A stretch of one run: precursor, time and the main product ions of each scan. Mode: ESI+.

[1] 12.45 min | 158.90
70.94 / 1362; 78.83 / 1207; 88.83 / 4299; 96.91 / 2046; 106.86 / 5684; 114.54 / 1667; 124.71 / 8252; 128.82 / 10000; 130.86 / 2666; 135.67 / 1436; 140.97 / 1700; 141.88 / 2935; 146.61 / 4561; 147.89 / 1709

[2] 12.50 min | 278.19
86.88 / 2458; 142.89 / 5134; 147.08 / 5108; 174.92 / 6740; 183.34 / 5105; 218.88 / 2375; 232.85 / 10000; 238.89 / 6217; 250.72 / 8859; 253.78 / 5610; 259.01 / 2368; 260.85 / 3227; 272.73 / 4350; 275.61 / 5484

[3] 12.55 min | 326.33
94.65 / 2128; 157.83 / 2847; 183.09 / 2324; 228.38 / 3667; 242.08 / 5884; 251.17 / 2288; 268.12 / 2029; 269.49 / 1797; 281.02 / 4231; 297.97 / 10000; 302.75 / 1760; 305.70 / 3240; 308.11 / 7207; 309.12 / 4763

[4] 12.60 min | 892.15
456.16 / 5078; 498.28 / 2642; 576.83 / 2306; 598.40 / 6187; 599.46 / 3760; 626.23 / 2103; 723.39 / 10000; 724.39 / 5879; 780.38 / 7871; 781.00 / 1925; 802.52 / 2063; 829.49 / 2927; 873.24 / 4434; 874.17 / 8921

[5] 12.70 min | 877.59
436.11 / 1189; 442.14 / 1659; 576.98 / 1287; 606.58 / 1681; 634.34 / 1649; 673.22 / 3264; 691.15 / 2617; 692.14 / 1272; 709.43 / 10000; 710.40 / 1738; 766.23 / 2490; 767.19 / 1528; 829.11 / 1208; 859.25 / 2499

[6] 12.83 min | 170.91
74.85 / 1619; 81.29 / 768; 83.76 / 941; 85.99 / 7651; 88.90 / 984; 96.92 / 2942; 113.78 / 1203; 114.72 / 2834; 125.19 / 775; 125.90 / 10000; 142.15 / 1199; 143.00 / 5132; 153.16 / 1296; 153.79 / 2239

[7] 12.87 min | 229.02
70.50 / 832; 82.86 / 781; 100.98 / 859; 110.94 / 452; 127.70 / 574; 128.80 / 9531; 140.92 / 2059; 146.78 / 9077; 170.55 / 422; 174.80 / 459; 192.93 / 3079; 210.35 / 4385; 211.01 / 10000; 228.86 / 838

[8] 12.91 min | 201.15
110.87 / 2256; 127.95 / 714; 128.81 / 10000; 146.69 / 1726; 182.80 / 2761

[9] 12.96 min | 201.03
110.87 / 1737; 128.05 / 1022; 128.82 / 10000; 146.72 / 2052; 182.92 / 2683

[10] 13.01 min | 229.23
82.97 / 449; 100.97 / 542; 128.79 / 4414; 140.72 / 1157; 146.83 / 4539; 192.97 / 1442; 210.89 / 10000

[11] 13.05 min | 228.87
128.82 / 4746; 140.80 / 1725; 146.15 / 671; 146.85 / 4531; 193.04 / 1448; 210.16 / 1512; 210.96 / 10000

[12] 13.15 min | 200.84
110.86 / 2361; 128.26 / 1793; 128.87 / 10000; 146.83 / 2014; 158.87 / 496; 176.42 / 1482; 182.90 / 4390

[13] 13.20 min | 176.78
86.80 / 573; 120.22 / 1345; 134.99 / 2649; 147.48 / 486; 148.90 / 1310; 158.26 / 1187; 158.98 / 10000; 165.10 / 602; 176.80 / 8682

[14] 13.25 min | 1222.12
514.37 / 970; 767.11 / 579; 866.46 / 705; 877.87 / 1801; 879.17 / 498; 890.11 / 1112; 891.15 / 746; 958.19 / 1282; 978.06 / 1735; 990.08 / 4082; 1071.05 / 830; 1090.05 / 10000; 1091.04 / 1702; 1222.29 / 1472

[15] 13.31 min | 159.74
78.98 / 3684; 88.73 / 2450; 90.71 / 775; 96.80 / 718; 106.71 / 1230; 107.65 / 947; 114.82 / 3828; 128.23 / 2156; 128.94 / 10000; 135.57 / 861; 140.77 / 642; 146.65 / 8237; 152.65 / 884; 159.51 / 1094

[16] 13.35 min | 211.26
69.96 / 2515; 85.99 / 5005; 126.91 / 1388; 128.83 / 865; 132.99 / 834; 138.15 / 645; 154.89 / 2179; 165.81 / 1371; 182.38 / 1107; 183.04 / 10000; 191.66 / 735; 192.98 / 9941; 194.00 / 5464; 209.72 / 633

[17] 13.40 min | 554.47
197.07 / 699; 254.01 / 1112; 271.72 / 848; 329.09 / 1757; 367.13 / 3147; 442.14 / 10000; 452.44 / 671; 462.06 / 669; 480.11 / 2537; 497.79 / 668; 504.26 / 1230; 505.06 / 825; 537.32 / 1667; 552.96 / 677

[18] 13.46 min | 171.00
86.04 / 2373; 86.99 / 849; 89.12 / 533; 96.96 / 635; 113.81 / 608; 114.88 / 3062; 125.87 / 10000; 143.02 / 3394; 153.54 / 1656; 167.37 / 415

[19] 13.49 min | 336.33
171.03 / 8540; 208.86 / 3247; 223.36 / 3247; 251.38 / 6304; 262.04 / 5659; 268.00 / 5073; 275.92 / 3367; 290.03 / 6348; 307.39 / 6318; 308.11 / 10000; 318.04 / 3115; 319.31 / 4868; 328.31 / 5464; 334.77 / 6992

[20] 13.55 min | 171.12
84.22 / 482; 85.92 / 2386; 86.89 / 1057; 88.91 / 479; 97.94 / 456; 114.83 / 3523; 125.86 / 10000; 142.92 / 4341; 153.48 / 1097

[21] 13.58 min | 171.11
86.06 / 1592; 87.01 / 793; 91.90 / 500; 97.98 / 694; 114.21 / 1181; 114.92 / 2744; 125.85 / 10000; 143.01 / 3203; 146.53 / 413

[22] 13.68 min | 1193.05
541.33 / 3669; 586.06 / 2627; 611.93 / 1788; 701.15 / 3167; 778.25 / 2095; 853.34 / 10000; 969.67 / 2607; 985.31 / 2087; 1068.41 / 6064; 1096.50 / 4854; 1118.41 / 6001; 1162.42 / 3777; 1175.68 / 2158; 1176.50 / 2178

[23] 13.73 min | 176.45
107.57 / 1317; 119.81 / 1589; 129.81 / 1554; 132.58 / 737; 133.95 / 1063; 134.96 / 1610; 143.07 / 2654; 145.05 / 858; 148.43 / 1888; 157.79 / 5576; 159.05 / 4585; 163.25 / 470; 176.83 / 10000

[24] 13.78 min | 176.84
120.14 / 529; 121.30 / 803; 134.08 / 750; 134.91 / 959; 146.85 / 905; 147.78 / 643; 158.88 / 9629; 176.90 / 10000

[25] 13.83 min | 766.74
320.11 / 3418; 553.15 / 3931; 596.30 / 4932; 612.17 / 4514; 632.59 / 3711; 652.75 / 5757; 656.77 / 4204; 667.40 / 3579; 682.78 / 5400; 722.22 / 4692; 730.42 / 4050; 731.29 / 5869; 735.50 / 10000; 748.54 / 6025

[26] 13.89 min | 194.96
58.03 / 1495; 70.04 / 5767; 128.45 / 799; 135.03 / 9707; 138.08 / 10000; 149.03 / 803; 151.29 / 1177; 151.95 / 1233; 153.85 / 1167; 167.97 / 1255; 176.00 / 2112; 177.05 / 1220; 185.21 / 2087; 193.04 / 740

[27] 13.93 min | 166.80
82.96 / 1112; 93.48 / 569; 111.08 / 713; 120.12 / 2805; 124.84 / 2034; 125.70 / 2020; 136.90 / 931; 138.10 / 1313; 138.72 / 611; 142.77 / 5098; 143.53 / 5796; 149.06 / 10000; 158.44 / 750; 161.33 / 729

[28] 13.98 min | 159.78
71.06 / 1864; 88.89 / 6226; 89.86 / 2319; 96.69 / 1409; 103.96 / 3391; 111.79 / 1561; 116.79 / 1287; 128.87 / 10000; 131.07 / 2079; 135.79 / 3647; 136.84 / 2754; 140.96 / 2103; 146.74 / 5137; 148.67 / 2357

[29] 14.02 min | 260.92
120.07 / 586; 135.96 / 10000; 147.01 / 1194; 155.06 / 1543; 171.04 / 1038; 174.82 / 826; 204.95 / 1447; 214.79 / 939; 226.75 / 939; 233.04 / 6807; 243.09 / 560; 244.05 / 645; 247.53 / 785; 260.60 / 1636

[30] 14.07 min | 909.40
438.00 / 3364; 509.19 / 3062; 580.39 / 3035; 593.18 / 1438; 608.17 / 6113; 609.17 / 3547; 647.31 / 1445; 648.43 / 1831; 665.57 / 3774; 738.36 / 10000; 739.34 / 1549; 833.38 / 5239; 890.42 / 1420; 891.70 / 2397

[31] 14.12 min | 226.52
85.97 / 2198; 97.97 / 1896; 98.74 / 576; 100.06 / 1417; 129.03 / 1046; 147.94 / 814; 153.10 / 902; 180.91 / 9678; 182.00 / 540; 191.08 / 634; 197.98 / 2690; 198.91 / 2236; 208.34 / 2925; 209.10 / 10000

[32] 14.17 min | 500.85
185.03 / 3003; 328.83 / 3906; 333.10 / 3591; 347.14 / 6704; 364.71 / 2439; 369.05 / 2717; 387.07 / 7173; 399.19 / 2423; 409.48 / 10000; 411.94 / 7974; 453.00 / 3584; 462.71 / 4272; 482.16 / 6631; 483.02 / 2952

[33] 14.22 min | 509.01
297.27 / 1882; 311.03 / 2036; 339.05 / 4312; 373.30 / 4243; 377.88 / 2186; 380.96 / 2335; 412.12 / 4192; 424.51 / 2125; 437.16 / 2369; 437.92 / 2435; 451.89 / 2539; 481.19 / 10000; 490.22 / 3767; 491.28 / 4624

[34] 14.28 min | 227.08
67.97 / 842; 85.98 / 5747; 100.06 / 876; 114.16 / 436; 152.77 / 711; 156.89 / 576; 180.93 / 10000; 198.97 / 1692; 209.04 / 6890; 209.99 / 403

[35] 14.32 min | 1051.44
588.27 / 1139; 598.53 / 619; 616.21 / 1956; 655.39 / 743; 659.39 / 1421; 660.39 / 668; 725.36 / 10000; 758.40 / 4153; 843.45 / 1125; 895.67 / 641; 940.61 / 787; 989.68 / 848; 994.55 / 839; 1033.43 / 3977

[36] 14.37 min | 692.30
304.02 / 2407; 451.13 / 4836; 474.24 / 1119; 491.47 / 2715; 492.28 / 10000; 493.11 / 999; 553.30 / 1224; 563.27 / 2401; 581.15 / 4519; 603.12 / 2058; 603.90 / 1959; 650.43 / 897; 673.57 / 1174; 674.18 / 3499

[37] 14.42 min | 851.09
340.83 / 992; 438.16 / 2101; 477.36 / 1016; 495.44 / 3140; 509.26 / 2390; 511.29 / 980; 566.01 / 1935; 579.99 / 1091; 608.25 / 6909; 647.39 / 5835; 665.24 / 3015; 681.30 / 10000; 703.67 / 1013; 833.49 / 1604

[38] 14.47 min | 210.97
69.87 / 2646; 70.98 / 779; 85.93 / 3423; 108.94 / 893; 127.02 / 1384; 128.87 / 960; 138.06 / 2018; 141.09 / 891; 154.94 / 2412; 158.99 / 1256; 174.99 / 1501; 183.07 / 10000; 192.87 / 8940; 194.05 / 4368

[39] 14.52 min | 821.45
470.52 / 911; 492.92 / 1383; 498.30 / 10000; 525.22 / 5552; 537.25 / 667; 555.30 / 2170; 557.43 / 706; 586.28 / 1536; 612.40 / 944; 614.19 / 3066; 760.40 / 1810; 765.48 / 1279; 776.75 / 1239; 804.38 / 2234

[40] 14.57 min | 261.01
136.01 / 10000; 147.08 / 787; 154.92 / 1725; 170.91 / 627; 215.66 / 606; 232.96 / 5713; 244.35 / 588

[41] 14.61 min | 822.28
466.48 / 2275; 498.20 / 10000; 499.27 / 2108; 503.39 / 3018; 525.23 / 8252; 555.27 / 3770; 586.38 / 6060; 614.22 / 5894; 668.40 / 1929; 711.09 / 3423; 733.31 / 3074; 760.34 / 2969; 766.44 / 1846; 804.27 / 3752

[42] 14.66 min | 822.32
465.94 / 1732; 498.24 / 10000; 499.29 / 1532; 525.17 / 9795; 526.32 / 3145; 555.33 / 3049; 586.31 / 2350; 614.26 / 5308; 615.47 / 1542; 668.31 / 1573; 765.28 / 4600; 776.37 / 1567; 804.50 / 2820; 805.31 / 2292

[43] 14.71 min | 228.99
85.96 / 1768; 86.87 / 920; 100.81 / 762; 127.99 / 450; 128.82 / 4194; 140.85 / 1019; 146.82 / 4182; 153.95 / 867; 170.79 / 585; 181.82 / 514; 192.88 / 2083; 198.94 / 498; 199.96 / 1534; 210.82 / 10000

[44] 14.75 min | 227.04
68.03 / 1005; 84.17 / 444; 85.98 / 10000; 113.86 / 532; 136.05 / 898; 152.96 / 2181; 170.95 / 784; 181.02 / 5605; 181.95 / 785; 195.02 / 479; 198.98 / 8823; 208.95 / 3157; 210.05 / 1031

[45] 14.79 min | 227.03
85.89 / 9253; 124.10 / 638; 124.73 / 552; 152.96 / 2588; 154.25 / 787; 170.90 / 1120; 181.03 / 10000; 182.20 / 411; 199.02 / 8643; 208.92 / 4246; 210.01 / 470

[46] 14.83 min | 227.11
68.26 / 405; 85.98 / 6343; 152.85 / 2607; 180.14 / 485; 180.95 / 10000; 198.98 / 5859; 208.93 / 5693; 210.22 / 527

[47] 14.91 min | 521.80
227.04 / 1801; 312.75 / 10000; 365.52 / 1936; 368.22 / 1787; 382.91 / 3250; 474.95 / 7192; 475.79 / 2118; 484.98 / 1801; 485.93 / 3513; 492.69 / 7095; 493.66 / 5742; 497.75 / 5679; 503.24 / 2581; 504.02 / 5078

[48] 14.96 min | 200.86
86.98 / 446; 100.82 / 501; 110.85 / 1346; 128.80 / 10000; 146.65 / 2212; 158.96 / 581; 165.13 / 533; 176.82 / 705; 182.96 / 3027

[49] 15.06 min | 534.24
257.99 / 4773; 286.04 / 1523; 319.10 / 7417; 347.02 / 10000; 348.12 / 3062; 369.00 / 1965; 380.01 / 1467; 460.93 / 1694; 463.06 / 1573; 477.21 / 1831; 488.50 / 1512; 515.20 / 1522; 516.09 / 3579; 517.10 / 1500

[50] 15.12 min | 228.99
85.96 / 2554; 86.93 / 2505; 100.72 / 1054; 128.81 / 3943; 146.70 / 4724; 154.07 / 1104; 171.70 / 1044; 181.90 / 2568; 193.12 / 2216; 199.24 / 1099; 200.05 / 6543; 210.36 / 6802; 211.01 / 10000; 228.88 / 1122

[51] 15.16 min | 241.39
82.51 / 5195; 86.13 / 2405; 114.15 / 4133; 149.09 / 2206; 185.44 / 2942; 186.28 / 2104; 190.88 / 8008; 197.08 / 7349; 204.19 / 1747; 208.88 / 5078; 213.34 / 7739; 221.84 / 3257; 223.16 / 10000; 226.60 / 7114

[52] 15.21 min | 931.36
483.25 / 1614; 544.37 / 1469; 573.25 / 1772; 612.23 / 2487; 647.16 / 3330; 648.34 / 10000; 649.49 / 2180; 691.92 / 1737; 705.24 / 1370; 706.01 / 1487; 714.14 / 1405; 761.37 / 1771; 885.94 / 1511; 912.26 / 5835

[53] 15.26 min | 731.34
325.05 / 561; 387.26 / 692; 427.14 / 656; 444.14 / 2078; 454.11 / 1775; 472.13 / 10000; 577.14 / 1008; 642.28 / 609; 660.38 / 914; 713.16 / 922

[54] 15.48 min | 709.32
440.70 / 2225; 441.37 / 3633; 487.27 / 10000; 493.13 / 3796; 515.09 / 3335; 541.25 / 2317; 565.42 / 1611; 572.11 / 5669; 579.35 / 3103; 594.38 / 1703; 595.29 / 1989; 652.35 / 1710; 690.56 / 4390; 691.41 / 5601

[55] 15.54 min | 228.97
85.99 / 951; 110.82 / 760; 128.80 / 5562; 140.91 / 925; 146.76 / 5547; 180.93 / 1320; 181.71 / 504; 183.09 / 606; 187.80 / 536; 192.91 / 3176; 200.06 / 1838; 200.84 / 1017; 210.05 / 2197; 210.92 / 10000

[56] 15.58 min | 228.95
110.91 / 798; 128.82 / 4834; 140.91 / 1525; 146.78 / 5122; 181.04 / 957; 193.09 / 2394; 200.94 / 2362; 209.94 / 1017; 210.93 / 10000

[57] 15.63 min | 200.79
85.93 / 536; 110.95 / 2264; 128.69 / 10000; 140.92 / 546; 146.75 / 2484; 158.74 / 834; 176.54 / 1295; 182.93 / 5752; 200.89 / 503

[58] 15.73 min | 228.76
70.48 / 496; 86.93 / 450; 128.80 / 4773; 140.75 / 1238; 145.97 / 1111; 146.81 / 7051; 186.90 / 1910; 192.87 / 1487; 200.34 / 1597; 201.07 / 2404; 204.35 / 1329; 210.26 / 1897; 210.97 / 10000; 228.46 / 1161

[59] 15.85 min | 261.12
85.99 / 2913; 120.03 / 5479; 172.12 / 536; 186.98 / 2705; 214.98 / 10000; 216.05 / 518; 233.03 / 4854; 233.90 / 446; 242.87 / 2942

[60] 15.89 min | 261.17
85.92 / 1731; 120.07 / 6196; 187.00 / 2214; 187.89 / 419; 214.96 / 10000; 215.90 / 928; 232.92 / 6104; 243.01 / 2245

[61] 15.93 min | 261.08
85.91 / 2255; 120.03 / 8877; 170.04 / 1113; 187.00 / 2783; 214.99 / 10000; 232.92 / 6553; 242.96 / 1875

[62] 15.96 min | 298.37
156.97 / 4460; 168.85 / 3735; 214.52 / 3921; 225.56 / 3076; 238.35 / 3696; 240.96 / 3147; 246.95 / 4189; 247.67 / 6162; 249.75 / 4736; 269.77 / 4397; 270.86 / 10000; 271.76 / 5635; 278.75 / 2852; 284.27 / 8311

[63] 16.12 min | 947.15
472.12 / 1825; 487.91 / 1661; 516.39 / 1038; 528.28 / 868; 529.42 / 1060; 555.20 / 1282; 573.23 / 1836; 589.14 / 1122; 709.42 / 1874; 723.53 / 1390; 741.28 / 10000; 743.20 / 4263; 759.35 / 8892; 800.59 / 940

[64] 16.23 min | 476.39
210.03 / 4449; 215.23 / 2101; 250.24 / 3273; 300.13 / 2525; 311.08 / 2131; 365.20 / 4837; 390.82 / 4567; 393.28 / 2396; 409.79 / 5581; 419.02 / 3062; 425.67 / 2244; 447.84 / 1757; 458.14 / 10000; 476.39 / 1790

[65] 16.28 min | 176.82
88.87 / 612; 95.06 / 995; 119.98 / 424; 134.99 / 2203; 148.97 / 727; 156.30 / 555; 158.87 / 10000; 165.52 / 641; 176.98 / 6138

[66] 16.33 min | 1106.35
477.94 / 3750; 493.31 / 3105; 650.37 / 4683; 707.35 / 2251; 742.55 / 2500; 760.23 / 3970; 799.24 / 2915; 824.29 / 10000; 863.36 / 2106; 880.96 / 2888; 932.08 / 5332; 1010.95 / 2333; 1031.41 / 6016; 1076.31 / 2742

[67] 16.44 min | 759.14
435.30 / 2920; 477.16 / 7842; 482.37 / 1661; 483.20 / 10000; 534.25 / 4243; 535.59 / 1630; 544.16 / 6128; 553.94 / 4324; 572.32 / 4116; 591.40 / 1985; 615.36 / 1516; 669.94 / 2598; 712.55 / 1499; 741.18 / 3372

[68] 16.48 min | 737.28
455.35 / 1326; 525.47 / 958; 560.99 / 1034; 568.22 / 1041; 569.24 / 3945; 583.54 / 1205; 590.23 / 10000; 612.29 / 2107; 613.24 / 900; 666.30 / 2024; 680.19 / 1342; 702.40 / 1051; 708.13 / 702; 719.25 / 3159

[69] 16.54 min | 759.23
362.57 / 1489; 464.97 / 1923; 471.93 / 1785; 476.95 / 2549; 483.18 / 10000; 534.13 / 2932; 544.31 / 4277; 554.15 / 5181; 572.26 / 4531; 591.23 / 5820; 593.75 / 1583; 698.98 / 1587; 702.30 / 2141; 741.23 / 4631

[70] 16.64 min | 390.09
197.16 / 3896; 213.05 / 7651; 221.58 / 6162; 238.86 / 5830; 259.02 / 4636; 302.20 / 9458; 324.96 / 3828; 333.09 / 7490; 359.75 / 3530; 362.08 / 8115; 370.24 / 10000; 371.67 / 6997; 385.90 / 5400; 389.78 / 8071

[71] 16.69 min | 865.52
487.17 / 1411; 583.27 / 10000; 584.26 / 1494; 640.26 / 1615; 708.47 / 1344; 740.46 / 8813; 741.42 / 2727; 746.49 / 3445; 768.26 / 3140; 769.35 / 1725; 790.37 / 2460; 821.55 / 1346; 847.44 / 2388; 848.29 / 1361

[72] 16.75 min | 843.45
561.30 / 2316; 600.14 / 2086; 618.31 / 10000; 619.35 / 2084; 689.39 / 7363; 739.85 / 2137; 740.63 / 6338; 741.43 / 1732; 767.98 / 2451; 770.93 / 1544; 797.94 / 2661; 808.50 / 2732; 825.11 / 6514; 826.35 / 4783

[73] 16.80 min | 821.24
493.41 / 4980; 505.22 / 3818; 522.34 / 2734; 550.07 / 6523; 555.51 / 2739; 596.15 / 3535; 608.07 / 3523; 648.56 / 3513; 733.83 / 3650; 746.28 / 10000; 762.24 / 2874; 774.36 / 3306; 777.12 / 3423; 802.29 / 4343

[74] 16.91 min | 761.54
450.19 / 4338; 475.93 / 4629; 532.59 / 2296; 545.37 / 2517; 548.15 / 2661; 584.50 / 3213; 587.94 / 2273; 662.16 / 4453; 675.31 / 10000; 704.77 / 3538; 717.38 / 2487; 733.73 / 5405; 734.42 / 4978; 742.64 / 3801

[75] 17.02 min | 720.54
302.02 / 2280; 374.92 / 3826; 385.15 / 2491; 391.10 / 3716; 401.23 / 2255; 419.04 / 8052; 549.22 / 1484; 567.14 / 3203; 589.21 / 2252; 658.29 / 1776; 676.13 / 1912; 684.19 / 3872; 702.28 / 10000; 718.82 / 2554

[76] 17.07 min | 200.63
102.02 / 635; 128.68 / 10000; 146.76 / 1843; 158.76 / 7412; 173.04 / 722; 174.93 / 768; 175.82 / 936; 176.54 / 8364; 177.34 / 639; 181.48 / 1395; 182.19 / 6777; 183.03 / 1788; 186.73 / 1376; 188.20 / 2358

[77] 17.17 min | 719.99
271.96 / 970; 301.93 / 1141; 374.43 / 622; 391.13 / 1187; 401.01 / 2373; 419.05 / 8462; 442.14 / 668; 478.03 / 1172; 514.23 / 890; 555.36 / 689; 567.18 / 854; 573.16 / 1921; 684.17 / 3257; 702.22 / 10000

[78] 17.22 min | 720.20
301.94 / 2262; 391.11 / 1307; 400.98 / 3350; 419.02 / 7607; 460.11 / 1124; 478.21 / 2161; 532.31 / 860; 573.01 / 1289; 629.28 / 1089; 658.04 / 1041; 665.94 / 877; 684.27 / 4407; 701.35 / 1603; 702.26 / 10000

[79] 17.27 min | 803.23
354.86 / 647; 373.09 / 10000; 403.12 / 1068; 430.88 / 993; 475.32 / 517; 601.12 / 1049; 656.39 / 594; 759.03 / 518; 767.28 / 408; 784.70 / 696

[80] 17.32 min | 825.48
508.24 / 1052; 547.23 / 1121; 565.28 / 5410; 566.25 / 1785; 583.26 / 753; 720.29 / 2278; 738.40 / 2908; 739.45 / 833; 763.45 / 3125; 789.52 / 1509; 790.33 / 1265; 795.58 / 696; 807.40 / 10000; 808.50 / 2625

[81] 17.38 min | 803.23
267.92 / 474; 283.90 / 850; 355.08 / 887; 373.07 / 10000; 403.05 / 1060; 430.52 / 408; 431.19 / 501; 485.30 / 563; 573.13 / 1058; 601.04 / 832; 656.07 / 1287; 741.42 / 529; 785.30 / 1215

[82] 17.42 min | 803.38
283.92 / 836; 355.00 / 458; 373.07 / 10000; 403.08 / 2476; 430.97 / 1023; 601.09 / 1881; 656.21 / 1078; 698.37 / 765; 715.38 / 590; 766.27 / 401; 785.31 / 1288

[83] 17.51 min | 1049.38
404.13 / 1895; 454.15 / 1638; 498.21 / 6895; 511.05 / 1714; 721.32 / 1345; 735.47 / 1488; 752.28 / 2313; 765.31 / 4172; 813.54 / 1334; 822.19 / 7266; 841.55 / 2010; 879.42 / 4937; 1014.36 / 10000; 1031.40 / 2191

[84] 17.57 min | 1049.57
454.08 / 5352; 498.43 / 2915; 511.09 / 3306; 636.41 / 2698; 680.47 / 2424; 752.57 / 2180; 765.49 / 8262; 778.31 / 3159; 822.35 / 4524; 841.59 / 2346; 879.36 / 4377; 1005.47 / 3528; 1014.48 / 10000; 1031.45 / 3479

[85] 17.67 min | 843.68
355.75 / 2603; 372.78 / 6748; 412.23 / 2349; 556.33 / 6099; 640.36 / 2546; 665.49 / 2026; 743.86 / 6348; 799.28 / 2249; 808.13 / 3042; 812.60 / 2598; 815.11 / 9146; 815.83 / 2783; 825.18 / 2979; 826.27 / 10000

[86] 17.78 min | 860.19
242.09 / 507; 347.05 / 439; 373.13 / 7104; 422.55 / 564; 442.93 / 497; 454.18 / 646; 488.17 / 2111; 590.67 / 440; 620.49 / 514; 656.22 / 10000; 764.13 / 1049; 823.66 / 578; 842.13 / 607; 848.03 / 435

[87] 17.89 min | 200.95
110.79 / 1632; 127.55 / 433; 128.74 / 10000; 146.78 / 2064; 158.97 / 1119; 176.64 / 814; 182.85 / 3301

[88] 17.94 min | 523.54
224.74 / 3745; 237.40 / 4312; 276.18 / 1603; 283.07 / 10000; 294.77 / 1664; 363.93 / 1550; 394.88 / 4070; 395.60 / 3438; 409.78 / 4019; 438.86 / 1852; 449.11 / 1376; 477.17 / 3083; 504.89 / 5562; 505.53 / 9204

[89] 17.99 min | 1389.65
454.18 / 420; 750.50 / 414; 779.34 / 480; 782.28 / 410; 821.47 / 10000; 918.40 / 569; 936.51 / 1561; 1203.53 / 462; 1219.75 / 1090; 1300.90 / 651; 1329.97 / 1017; 1371.43 / 1589; 1372.38 / 1266

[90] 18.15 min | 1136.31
777.67 / 2852; 829.90 / 3411; 833.93 / 1881; 875.39 / 472; 914.66 / 1362; 948.23 / 10000; 1033.82 / 2057; 1083.90 / 9180; 1119.88 / 6045; 1136.16 / 3735

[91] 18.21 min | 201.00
110.82 / 1870; 127.67 / 619; 128.78 / 10000; 146.78 / 2112; 182.26 / 512; 182.92 / 2788; 200.85 / 724

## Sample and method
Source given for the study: lichen-associated bacterial communities
Instrument: Ion trap LC/MS Thermo
Preparation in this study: Bacterial extracts analysed by LC-MS on a Thermo ion trap instrument in positive ionisation mode.
Method: positive mode, ion trap LC-MS
Study: lichen-associated bacterial communities extracts positive mode
MassIVE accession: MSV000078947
